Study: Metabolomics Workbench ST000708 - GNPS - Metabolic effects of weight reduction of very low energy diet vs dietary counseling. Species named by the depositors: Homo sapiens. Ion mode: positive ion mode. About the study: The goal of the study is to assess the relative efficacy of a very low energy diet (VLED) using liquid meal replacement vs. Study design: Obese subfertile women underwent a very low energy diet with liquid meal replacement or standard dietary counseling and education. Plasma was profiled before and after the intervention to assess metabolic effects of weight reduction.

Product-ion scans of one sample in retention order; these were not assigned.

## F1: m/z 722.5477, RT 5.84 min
184.0733 (25), 264.2660 (6), 280.2626 (16), 308.2934 (9), 346.0197 (6), 462.7948 (16), 502.4947 (80), 503.5135 (6), 520.5083 (95), 581.5044 (7), 638.4308 (7), 652.4442 (6), 664.4322 (5), 682.4476 (26), 683.4665 (8), 693.0097 (58), 693.5145 (15), 697.4969 (6), 720.2944 (6), 722.5476 (999)

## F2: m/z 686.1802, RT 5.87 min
207.0331 (57), 223.0651 (73), 250.2585 (35), 266.9955 (121), 281.0489 (141), 297.0781 (56), 299.0523 (17), 341.0137 (88), 355.0684 (742), 371.0987 (551), 373.0793 (29), 429.0899 (130), 445.1211 (61), 447.1020 (17), 506.4906 (26), 579.0823 (26), 668.5417 (43), 669.1671 (31), 686.1811 (999)

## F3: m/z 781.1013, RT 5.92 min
184.0730 (999), 185.0745 (66), 756.5564 (165), 757.5394 (52), 757.5692 (87), 778.5170 (63), 778.5472 (46), 779.5221 (99)

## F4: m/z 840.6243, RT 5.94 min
184.0728 (118), 782.5685 (999), 840.6147 (274)

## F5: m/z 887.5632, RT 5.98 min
184.0705 (37), 341.3020 (104), 583.3381 (43), 622.4796 (35), 627.5338 (999), 746.4982 (56), 805.5493 (211), 805.5710 (64), 827.5077 (48), 827.5436 (40), 827.5848 (23), 887.5551 (685)

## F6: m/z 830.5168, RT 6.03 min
146.9813 (37), 625.5119 (89), 645.4845 (70), 646.4862 (177), 647.4930 (791), 770.4787 (139), 771.4852 (999), 827.8954 (33)

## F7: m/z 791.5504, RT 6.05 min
184.0717 (557), 185.0718 (137), 369.3502 (439), 370.3539 (574), 404.3879 (243), 549.4833 (103), 571.4612 (151), 604.5426 (94), 606.5432 (95), 645.4612 (105), 645.4962 (150), 650.5170 (471), 650.5468 (214), 695.4723 (80), 732.5603 (67), 733.5555 (984), 753.5458 (60), 754.5282 (999), 754.5745 (121), 755.5493 (75), 769.4789 (175), 776.5607 (92)

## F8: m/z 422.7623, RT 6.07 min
163.0164 (24), 295.1981 (56), 367.1942 (999), 419.2566 (62), 422.7606 (225)

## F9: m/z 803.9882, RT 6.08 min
146.9809 (186), 184.0740 (903), 184.0882 (114), 413.2657 (551), 414.2652 (484), 445.1635 (44), 478.3350 (46), 599.5131 (155), 621.4698 (589), 621.4911 (999), 621.5247 (158), 645.4619 (214), 721.4757 (57), 745.4235 (403), 745.4672 (432), 745.4860 (288), 745.5016 (424), 780.5252 (118), 780.5548 (177), 782.5632 (177), 801.5701 (60), 801.9597 (119)

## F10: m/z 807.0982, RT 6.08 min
124.9999 (39), 184.0727 (999), 185.0752 (149), 804.9901 (63)

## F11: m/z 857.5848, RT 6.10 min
184.0721 (265), 185.0759 (45), 502.3314 (28), 717.5696 (22), 717.5913 (20), 758.5677 (999), 769.4744 (42), 770.5663 (178), 782.5375 (70), 784.5791 (79), 797.5149 (122), 798.5072 (63), 804.5818 (21), 828.5688 (72), 855.2222 (22)

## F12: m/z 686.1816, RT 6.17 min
207.0321 (73), 223.0631 (140), 266.9985 (90), 281.0503 (343), 297.0819 (112), 341.0173 (67), 355.0694 (802), 371.1008 (409), 373.0784 (43), 429.0877 (166), 447.0955 (22), 669.1541 (32), 686.1807 (999)

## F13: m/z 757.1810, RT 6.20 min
124.9975 (87), 184.0721 (999), 185.0711 (145), 186.0682 (31)

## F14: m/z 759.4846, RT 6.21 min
86.0971 (45), 124.9992 (119), 166.0613 (28), 184.0722 (999), 184.8568 (57), 184.9612 (60), 185.0743 (406), 496.3358 (38), 497.3424 (48), 503.3306 (22), 576.5032 (31), 757.1523 (197)

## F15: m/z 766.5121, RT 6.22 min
184.0725 (176), 581.5382 (42), 623.5027 (75), 624.5046 (123), 625.5092 (999), 758.5677 (172)

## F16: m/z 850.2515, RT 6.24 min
147.0641 (11), 207.0317 (18), 221.0834 (18), 223.0627 (43), 266.9980 (67), 281.0503 (134), 297.0816 (46), 341.0167 (152), 355.0693 (532), 371.0999 (367), 389.1107 (12), 415.0346 (23), 429.0873 (199), 445.1184 (226), 503.1049 (69), 519.1376 (42), 577.1230 (35), 593.1558 (13), 815.2100 (195), 850.2480 (999)

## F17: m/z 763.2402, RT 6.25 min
184.0732 (999), 185.0777 (393), 186.0776 (513), 187.0794 (213), 575.5159 (156), 623.5039 (242), 746.5614 (104), 758.5630 (109), 758.5902 (52), 759.5807 (140)

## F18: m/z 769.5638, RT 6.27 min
184.0728 (999), 185.0765 (129), 564.5055 (56), 586.4921 (63), 597.4816 (68), 600.5029 (76), 628.5283 (51), 710.4882 (73), 721.4816 (92), 758.5628 (591), 759.5707 (58), 767.1429 (34)

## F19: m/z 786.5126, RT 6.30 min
124.9994 (53), 184.0729 (999), 185.0760 (471), 186.0774 (219), 784.0762 (114)

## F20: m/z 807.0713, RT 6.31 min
146.9812 (127), 184.0722 (347), 465.2399 (61), 601.5080 (53), 601.5378 (85), 602.5156 (113), 602.5416 (54), 623.5020 (524), 624.5009 (841), 647.5094 (59), 747.4916 (655), 748.4973 (999), 784.5594 (56), 784.5907 (167), 786.5873 (58), 805.0049 (66), 807.0790 (129)

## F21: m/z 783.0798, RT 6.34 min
124.9988 (24), 184.0723 (999), 185.0764 (76), 624.4916 (25), 747.4968 (25), 758.5686 (67), 759.5601 (45), 780.5579 (97), 781.5453 (56), 783.0745 (22)

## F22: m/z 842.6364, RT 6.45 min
184.0737 (110), 784.5820 (999), 842.6279 (282)

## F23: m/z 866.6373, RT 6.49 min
184.0713 (118), 626.5300 (25), 766.5643 (66), 767.5776 (93), 806.5194 (25), 807.5138 (22), 808.5821 (999), 810.6043 (70), 848.6707 (30), 866.6362 (382)

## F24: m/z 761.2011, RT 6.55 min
124.9996 (42), 184.0727 (999), 185.0757 (215), 759.1577 (73)

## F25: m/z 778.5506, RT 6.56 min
184.0729 (75), 579.5359 (325), 593.5410 (19), 637.5161 (515), 637.5694 (34), 735.4898 (14), 743.6212 (11), 761.6047 (14), 766.5554 (18), 768.5609 (23), 768.5919 (75), 778.5563 (999)

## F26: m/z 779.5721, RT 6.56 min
162.9388 (7), 184.0738 (35), 478.3287 (65), 479.3403 (20), 504.3375 (66), 577.5116 (28), 577.5309 (8), 580.5270 (55), 596.5269 (57), 637.5339 (9), 638.5227 (125), 651.4329 (33), 720.5009 (18), 720.5342 (63), 739.4492 (13), 744.6238 (13), 760.5988 (9), 761.5657 (8), 768.5833 (30), 772.4971 (16), 777.0617 (16), 779.5619 (999)

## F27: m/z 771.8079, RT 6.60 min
184.0732 (502), 185.0768 (85), 186.0779 (50), 478.3311 (21), 504.3471 (56), 577.5187 (43), 599.5001 (131), 600.5034 (25), 723.4883 (169), 724.5036 (46), 760.5841 (999), 761.5894 (296)

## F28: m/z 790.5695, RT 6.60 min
86.0950 (6), 184.0729 (72), 185.0789 (7), 437.3110 (14), 585.5480 (17), 605.5482 (149), 607.5038 (33), 607.5355 (6), 649.4817 (12), 649.5264 (45), 723.5279 (7), 731.4745 (37), 731.5082 (102), 760.5791 (34), 782.5394 (7), 782.5612 (17), 782.5849 (14), 783.5701 (16), 788.0925 (8), 790.5716 (999)

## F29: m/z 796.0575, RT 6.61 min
125.0002 (29), 184.0731 (999), 185.0763 (183), 186.0768 (46), 794.0706 (27)

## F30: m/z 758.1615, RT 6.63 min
124.9995 (24), 184.0726 (999), 185.0755 (99), 740.6149 (21)
